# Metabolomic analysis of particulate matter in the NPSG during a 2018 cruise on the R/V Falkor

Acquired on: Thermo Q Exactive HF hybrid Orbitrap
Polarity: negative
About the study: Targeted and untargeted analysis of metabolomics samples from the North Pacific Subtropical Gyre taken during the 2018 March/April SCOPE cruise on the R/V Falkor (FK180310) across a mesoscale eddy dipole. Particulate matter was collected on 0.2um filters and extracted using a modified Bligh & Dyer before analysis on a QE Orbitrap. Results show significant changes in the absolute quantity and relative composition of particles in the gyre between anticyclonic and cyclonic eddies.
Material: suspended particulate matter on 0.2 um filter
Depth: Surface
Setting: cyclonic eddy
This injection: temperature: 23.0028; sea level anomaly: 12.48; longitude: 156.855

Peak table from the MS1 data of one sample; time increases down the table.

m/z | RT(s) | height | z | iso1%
117.018 | 430 | 1.1e5 | - | -
152.970 | 430 | 9.6e4 | - | -
190.974 | 431 | 1.7e5 | - | -
115.075 | 432 | 4.3e5 | - | -
127.039 | 432 | 3.6e5 | - | -
275.150 | 432 | 1.2e5 | - | -
77.968 | 432 | 1.1e5 | - | -
156.942 | 432 | 1.0e5 | - | -
96.008 | 433 | 1.1e5 | - | -
123.044 | 433 | 1.1e5 | - | -
247.082 | 433 | 9.2e4 | - | -
137.940 | 433 | 8.9e4 | - | -
65.997 | 434 | 2.8e5 | - | -
189.077 | 434 | 2.3e5 | - | -
60.974 | 434 | 2.3e5 | - | -
61.009 | 434 | 2.1e5 | - | -
114.019 | 434 | 1.2e5 | - | -
91.029 | 435 | 6.8e5 | - | -
65.013 | 435 | 6.0e5 | - | -
92.024 | 435 | 3.7e5 | - | -
148.051 | 435 | 3.5e5 | - | -
82.040 | 435 | 3.5e5 | - | -
68.013 | 435 | 3.4e5 | - | -
136.051 | 435 | 3.2e5 | - | -
120.056 | 435 | 3.2e5 | - | -
130.040 | 435 | 3.2e5 | - | -
163.062 | 435 | 2.6e5 | - | -
173.081 | 435 | 2.4e5 | - | -
124.051 | 435 | 2.2e5 | - | -
186.078 | 435 | 1.9e5 | - | -
72.008 | 435 | 1.2e5 | - | -
111.019 | 435 | 1.0e5 | - | -
111.055 | 436 | 2.2e5 | - | -
155.001 | 436 | 1.6e5 | - | -
95.024 | 436 | 1.2e5 | - | -
61.004 | 438 | 2.7e5 | - | -
171.847 | 438 | 1.7e5 | - | -
167.851 | 439 | 3.8e5 | - | -
92.024 | 441 | 4.4e5 | - | -
131.035 | 441 | 3.2e5 | - | -
335.172 | 441 | 1.4e5 | - | -
61.028 | 442 | 2.4e5 | - | -
308.676 | 442 | 1.4e5 | - | -
133.051 | 442 | 1.1e5 | - | -
61.017 | 443 | 6.9e5 | - | -
165.019 | 443 | 1.1e5 | - | -
203.056 | 443 | 8.7e4 | - | -
61.027 | 444 | 3.0e5 | - | -
227.420 | 444 | 2.4e5 | - | -
134.981 | 444 | 2.3e5 | - | -
119.034 | 444 | 1.5e5 | - | -
169.849 | 445 | 5.5e5 | - | -
275.150 | 445 | 1.1e5 | - | -
296.688 | 446 | 7.0e5 | - | -
60.870 | 446 | 6.2e5 | - | -
60.947 | 446 | 3.2e5 | - | -
347.172 | 446 | 1.2e5 | - | -
227.416 | 447 | 2.5e5 | - | -
275.114 | 447 | 1.8e5 | - | -
199.097 | 447 | 1.4e5 | - | -
141.922 | 447 | 1.2e5 | - | -
80.964 | 448 | 6.0e5 | - | -
394.818 | 448 | 2.2e5 | - | -
65.997 | 449 | 2.7e5 | - | -
133.050 | 449 | 1.4e5 | - | -
390.822 | 450 | 5.5e5 | - | -
299.685 | 450 | 4.5e5 | - | -
113.060 | 450 | 1.9e5 | - | -
254.882 | 451 | 7.1e5 | - | -
392.820 | 451 | 7.0e5 | - | -
93.033 | 451 | 3.5e5 | - | -
268.732 | 451 | 2.6e5 | - | -
200.823 | 451 | 1.6e5 | - | -
258.814 | 451 | 1.4e5 | - | -
376.867 | 451 | 1.1e5 | - | -
61.036 | 452 | 2.6e5 | - | -
103.039 | 452 | 2.1e5 | - | -
332.860 | 452 | 1.6e5 | - | -
155.999 | 452 | 1.4e5 | - | -
120.056 | 453 | 3.1e5 | - | -
61.018 | 453 | 2.7e5 | - | -
307.678 | 453 | 2.2e5 | - | -
80.929 | 453 | 1.7e5 | - | -
80.902 | 453 | 1.5e5 | - | -
60.870 | 453 | 5.9e5 | - | -
303.887 | 453 | 2.6e5 | - | -
301.889 | 453 | 2.4e5 | - | -
178.844 | 453 | 2.2e5 | - | -
60.016 | 453 | 2.0e5 | - | -
229.108 | 453 | 1.1e5 | - | -
306.678 | 454 | 2.9e5 | - | -
330.862 | 454 | 2.0e5 | - | -
158.007 | 455 | 1.4e5 | - | -
273.099 | 455 | 1.4e5 | - | -
78.905 | 455 | 1.3e5 | - | -
60.979 | 456 | 2.9e5 | - | -
226.761 | 456 | 1.6e5 | - | -
157.086 | 456 | 1.4e5 | - | -
287.114 | 456 | 1.3e5 | - | -
358.856 | 456 | 1.1e5 | - | -
252.884 | 457 | 6.5e5 | - | -
304.681 | 457 | 3.3e5 | - | -
133.984 | 457 | 2.2e5 | - | -
267.736 | 457 | 2.2e5 | - | -
136.908 | 457 | 1.1e5 | - | -
302.683 | 458 | 3.0e5 | - | -
180.841 | 458 | 2.6e5 | - | -
275.114 | 458 | 1.4e5 | - | -
235.119 | 458 | 1.3e5 | - | -
229.144 | 458 | 1.0e5 | - | -
80.011 | 459 | 1.5e5 | - | -
221.896 | 460 | 1.5e5 | - | -
78.931 | 460 | 1.2e5 | - | -
201.113 | 461 | 2.8e5 | - | -
61.027 | 462 | 2.5e5 | - | -
128.034 | 462 | 2.0e5 | - | -
60.974 | 462 | 1.7e5 | - | -
339.904 | 463 | 1.8e5 | - | -
275.150 | 463 | 1.2e5 | - | -
76.990 | 463 | 6.7e5 | - | -
131.035 | 464 | 5.5e5 | - | -
123.055 | 464 | 4.2e5 | - | -
60.957 | 464 | 2.8e5 | - | -
111.019 | 464 | 2.1e5 | - | -
60.976 | 464 | 2.0e5 | - | -
61.004 | 464 | 1.8e5 | - | -
61.010 | 464 | 1.8e5 | - | -
414.164 | 464 | 1.4e5 | - | -
141.922 | 464 | 1.1e5 | - | -
300.684 | 465 | 4.8e5 | - | -
226.761 | 465 | 1.8e5 | - | -
271.119 | 465 | 1.4e5 | - | -
305.125 | 465 | 1.0e5 | - | -
376.867 | 465 | 8.9e4 | - | -
75.993 | 466 | 6.3e5 | - | -
227.420 | 466 | 2.1e5 | - | -
61.009 | 466 | 1.9e5 | - | -
273.098 | 466 | 1.8e5 | - | -
61.027 | 467 | 2.5e5 | - | -
206.075 | 467 | 1.2e5 | - | -
81.045 | 468 | 3.7e5 | - | -
119.034 | 468 | 1.6e5 | - | -
335.172 | 468 | 1.2e5 | - | -
68.013 | 469 | 6.9e5 | - | -
148.051 | 469 | 6.3e5 | - | -
92.024 | 469 | 6.0e5 | - | -
82.029 | 469 | 5.6e5 | - | -
134.035 | 469 | 5.4e5 | - | -
131.035 | 469 | 4.8e5 | - | -
136.051 | 469 | 4.6e5 | - | -
163.062 | 469 | 4.4e5 | - | -
82.040 | 469 | 4.3e5 | - | -
120.056 | 469 | 4.2e5 | - | -
105.045 | 469 | 4.1e5 | - | -
157.051 | 469 | 4.0e5 | - | -
121.051 | 469 | 3.9e5 | - | -
130.040 | 469 | 3.9e5 | - | -
110.035 | 469 | 3.7e5 | - | -
186.078 | 469 | 3.6e5 | - | -
118.040 | 469 | 3.3e5 | - | -
66.009 | 469 | 3.3e5 | - | -
150.066 | 469 | 3.2e5 | - | -
111.055 | 469 | 3.2e5 | - | -
220.767 | 469 | 3.1e5 | - | -
175.061 | 469 | 3.0e5 | - | -
148.961 | 469 | 2.8e5 | - | -
124.051 | 469 | 2.4e5 | - | -
147.066 | 469 | 2.4e5 | - | -
98.024 | 469 | 2.2e5 | - | -
74.024 | 469 | 1.6e5 | - | -
255.736 | 469 | 1.5e5 | - | -
114.019 | 469 | 1.4e5 | - | -
346.872 | 469 | 1.4e5 | - | -
156.000 | 469 | 1.3e5 | - | -
171.067 | 470 | 3.6e5 | - | -
332.860 | 470 | 1.4e5 | - | -
96.008 | 470 | 1.2e5 | - | -
257.734 | 471 | 3.9e5 | - | -
253.093 | 471 | 2.6e5 | - | -
231.123 | 471 | 8.8e4 | - | -
259.732 | 472 | 3.6e5 | - | -
227.129 | 472 | 1.4e5 | - | -
152.046 | 472 | 1.4e5 | - | -
100.039 | 472 | 1.3e5 | - | -
224.763 | 473 | 6.2e5 | - | -
331.140 | 473 | 1.0e5 | - | -
268.732 | 473 | 9.4e4 | - | -
241.108 | 473 | 1.2e5 | - | -
123.901 | 474 | 2.8e5 | - | -
261.730 | 474 | 1.7e5 | - | -
347.172 | 474 | 1.4e5 | - | -
178.815 | 475 | 6.0e5 | - | -
298.686 | 475 | 5.5e5 | - | -
296.689 | 475 | 5.3e5 | - | -
176.817 | 475 | 4.3e5 | - | -
348.870 | 475 | 1.7e5 | - | -
218.896 | 475 | 1.3e5 | - | -
165.019 | 475 | 1.2e5 | - | -
258.733 | 475 | 9.8e4 | - | -
330.862 | 476 | 1.6e5 | - | -
60.978 | 476 | 1.2e5 | - | -
172.062 | 477 | 1.5e5 | - | -
60.016 | 477 | 1.3e5 | - | -
260.731 | 477 | 9.3e4 | - | -
180.812 | 478 | 3.2e5 | - | -
65.997 | 478 | 2.9e5 | - | -
158.844 | 478 | 2.2e5 | - | -
96.911 | 479 | 5.8e5 | - | -
131.035 | 479 | 5.1e5 | - | -
133.051 | 479 | 3.1e5 | - | -
107.043 | 479 | 2.8e5 | - | -
147.067 | 479 | 2.2e5 | - | -
61.027 | 479 | 2.0e5 | - | -
162.067 | 479 | 1.9e5 | - | -
149.046 | 479 | 1.6e5 | - | -
138.066 | 479 | 1.5e5 | - | -
198.078 | 479 | 1.5e5 | - | -
144.056 | 479 | 1.5e5 | - | -
146.035 | 479 | 1.2e5 | - | -
121.040 | 479 | 1.2e5 | - | -
99.019 | 479 | 1.1e5 | - | -
213.784 | 480 | 2.2e5 | - | -
166.036 | 480 | 1.5e5 | - | -
215.781 | 481 | 1.8e5 | - | -
211.786 | 481 | 1.4e5 | - | -
268.732 | 481 | 1.1e5 | - | -
335.172 | 482 | 1.2e5 | - | -
136.891 | 482 | 8.6e4 | - | -
61.002 | 483 | 3.4e5 | - | -
271.119 | 483 | 1.4e5 | - | -
138.019 | 483 | 9.0e4 | - | -
201.858 | 483 | 9.0e4 | - | -
158.008 | 483 | 9.7e4 | - | -
60.870 | 484 | 3.8e5 | - | -
356.858 | 484 | 1.2e5 | - | -
227.129 | 484 | 9.2e4 | - | -
103.039 | 485 | 1.3e5 | - | -
74.961 | 486 | 1.4e5 | - | -
177.869 | 486 | 1.0e5 | - | -
307.140 | 486 | 9.3e4 | - | -
165.019 | 486 | 9.1e4 | - | -
150.950 | 487 | 1.9e5 | - | -
249.098 | 487 | 9.4e4 | - | -
348.870 | 487 | 8.8e4 | - | -
60.967 | 488 | 6.1e5 | - | -
222.784 | 488 | 5.2e5 | - | -
60.870 | 488 | 3.5e5 | - | -
61.017 | 488 | 2.9e5 | - | -
134.894 | 488 | 2.8e5 | - | -
167.836 | 488 | 2.7e5 | - | -
133.051 | 489 | 2.6e5 | - | -
376.867 | 489 | 1.9e5 | - | -
136.877 | 489 | 1.8e5 | - | -
144.056 | 489 | 1.2e5 | - | -
108.019 | 489 | 1.1e5 | - | -
358.856 | 490 | 1.4e5 | - | -
229.108 | 490 | 1.4e5 | - | -
83.049 | 490 | 1.3e5 | - | -
155.001 | 490 | 1.3e5 | - | -
330.862 | 490 | 1.1e5 | - | -
193.071 | 490 | 1.1e5 | - | -
114.019 | 490 | 9.3e4 | - | -
169.833 | 491 | 3.2e5 | - | -
210.931 | 491 | 2.1e5 | - | -
93.960 | 491 | 1.9e5 | - | -
374.869 | 491 | 1.6e5 | 3 | 41
157.015 | 491 | 1.0e5 | - | -
288.909 | 491 | 8.7e4 | - | -
111.044 | 491 | 8.7e4 | - | -
358.659 | 491 | 8.5e4 | - | -
178.833 | 492 | 5.2e5 | - | -
93.008 | 492 | 1.9e5 | - | -
171.831 | 492 | 1.8e5 | - | -
110.933 | 492 | 1.2e5 | - | -
250.796 | 492 | 1.1e5 | - | -
149.046 | 492 | 1.0e5 | - | -
121.040 | 492 | 1.0e5 | - | -
156.872 | 493 | 1.9e5 | - | -
94.956 | 493 | 5.6e5 | - | -
107.036 | 493 | 3.9e5 | - | -
108.936 | 493 | 2.9e5 | - | -
177.837 | 493 | 2.2e5 | - | -
71.013 | 493 | 9.5e4 | - | -
154.875 | 494 | 1.9e5 | - | -
74.024 | 494 | 1.1e5 | - | -
252.793 | 494 | 9.0e4 | - | -
170.833 | 494 | 8.9e4 | - | -
171.138 | 494 | 8.8e4 | - | -
191.056 | 494 | 8.4e4 | - | -
96.953 | 495 | 1.0e5 | - | -
172.062 | 495 | 9.6e4 | - | -
60.983 | 496 | 5.9e5 | - | -
266.765 | 496 | 1.0e5 | - | -
270.759 | 497 | 2.3e5 | - | -
138.874 | 497 | 2.1e5 | - | -
268.762 | 497 | 2.0e5 | - | -
61.036 | 497 | 1.2e5 | - | -
272.757 | 497 | 1.1e5 | - | -
172.957 | 497 | 9.0e4 | - | -
208.934 | 498 | 4.5e5 | - | -
60.974 | 498 | 1.3e5 | - | -
314.709 | 498 | 1.3e5 | - | -
95.957 | 498 | 9.3e4 | - | -
286.912 | 499 | 1.8e5 | - | -
152.947 | 499 | 1.4e5 | - | -
311.912 | 499 | 1.4e5 | - | -
312.712 | 499 | 1.2e5 | - | -
60.980 | 500 | 8.9e4 | - | -
312.909 | 501 | 5.3e5 | 1 | 29
316.707 | 501 | 9.1e4 | - | -
186.882 | 502 | 2.3e5 | - | -
188.879 | 502 | 2.3e5 | - | -
206.846 | 502 | 2.2e5 | - | -
226.809 | 502 | 2.2e5 | - | -
204.848 | 502 | 1.5e5 | - | -
336.899 | 502 | 1.1e5 | - | -
116.024 | 502 | 9.1e4 | - | -
61.004 | 502 | 8.4e4 | - | -
224.812 | 503 | 2.9e5 | - | -
93.033 | 503 | 1.5e5 | - | -
228.806 | 503 | 1.2e5 | - | -
212.862 | 503 | 9.9e4 | - | -
146.035 | 503 | 8.3e4 | - | -
168.916 | 505 | 2.5e5 | - | -
122.035 | 505 | 2.4e5 | - | -
222.815 | 505 | 1.6e5 | - | -
66.009 | 505 | 1.4e5 | - | -
95.024 | 505 | 1.4e5 | - | -
123.055 | 505 | 1.1e5 | - | -
172.910 | 505 | 1.1e5 | - | -
125.035 | 505 | 1.1e5 | - | -
257.925 | 505 | 9.6e4 | - | -
192.806 | 505 | 9.0e4 | - | -
172.028 | 505 | 9.0e4 | - | -
225.813 | 505 | 8.7e4 | - | -
137.035 | 505 | 8.3e4 | - | -
134.035 | 506 | 2.6e5 | - | -
314.906 | 506 | 2.3e5 | - | -
208.843 | 506 | 1.3e5 | - | -
108.019 | 506 | 1.2e5 | - | -
111.019 | 506 | 9.5e4 | - | -
69.008 | 506 | 9.4e4 | - | -
96.008 | 506 | 8.7e4 | - | -
213.089 | 506 | 8.4e4 | - | -
171.067 | 507 | 2.5e5 | - | -
90.009 | 507 | 1.7e5 | - | -
214.859 | 507 | 1.4e5 | - | -
198.078 | 507 | 1.3e5 | - | -
330.919 | 508 | 3.8e5 | 1 | 34
127.039 | 508 | 2.1e5 | - | -
190.877 | 508 | 1.3e5 | - | -
329.923 | 508 | 1.2e5 | - | -
276.932 | 509 | 1.3e5 | - | -
184.894 | 512 | 1.0e5 | - | -
258.921 | 513 | 2.7e5 | - | -
187.097 | 513 | 1.9e5 | - | -
170.913 | 513 | 2.0e5 | - | -
197.958 | 515 | 1.2e5 | - | -
61.036 | 515 | 8.3e4 | - | -
111.926 | 516 | 4.3e5 | - | -
252.942 | 516 | 1.8e5 | - | -
190.816 | 516 | 9.6e4 | - | -
257.939 | 518 | 1.3e5 | - | -
234.931 | 518 | 8.6e4 | - | -
246.057 | 519 | 1.6e5 | - | -
198.954 | 520 | 4.5e5 | - | -
60.983 | 520 | 3.3e5 | - | -
109.040 | 520 | 3.1e5 | - | -
130.040 | 520 | 2.9e5 | - | -
171.067 | 520 | 2.4e5 | - | -
121.051 | 520 | 2.2e5 | - | -
118.040 | 520 | 2.1e5 | - | -
65.013 | 520 | 2.0e5 | - | -
244.083 | 520 | 1.9e5 | - | -
163.062 | 520 | 1.6e5 | - | -
198.078 | 520 | 1.1e5 | - | -
149.046 | 520 | 9.4e4 | - | -
162.067 | 520 | 9.4e4 | - | -
184.062 | 520 | 8.5e4 | - | -
172.062 | 520 | 8.4e4 | - | -
254.939 | 522 | 9.5e4 | - | -
133.051 | 523 | 1.7e5 | - | -
140.918 | 523 | 1.4e5 | - | -
144.056 | 523 | 9.8e4 | - | -
128.899 | 524 | 4.3e5 | - | -
114.935 | 524 | 1.4e5 | - | -
217.048 | 524 | 9.7e4 | - | -
289.070 | 525 | 1.5e5 | - | -
113.923 | 527 | 3.3e5 | - | -
112.985 | 528 | 2.3e5 | - | -
60.983 | 528 | 2.1e5 | - | -
194.803 | 528 | 1.8e5 | - | -
94.956 | 529 | 2.7e5 | - | -
126.903 | 530 | 6.3e5 | - | -
196.801 | 530 | 1.3e5 | - | -
129.055 | 530 | 1.3e5 | - | -
88.003 | 530 | 1.2e5 | - | -
114.919 | 531 | 6.7e5 | - | -
60.870 | 531 | 9.7e4 | - | -
232.925 | 533 | 1.7e5 | - | -
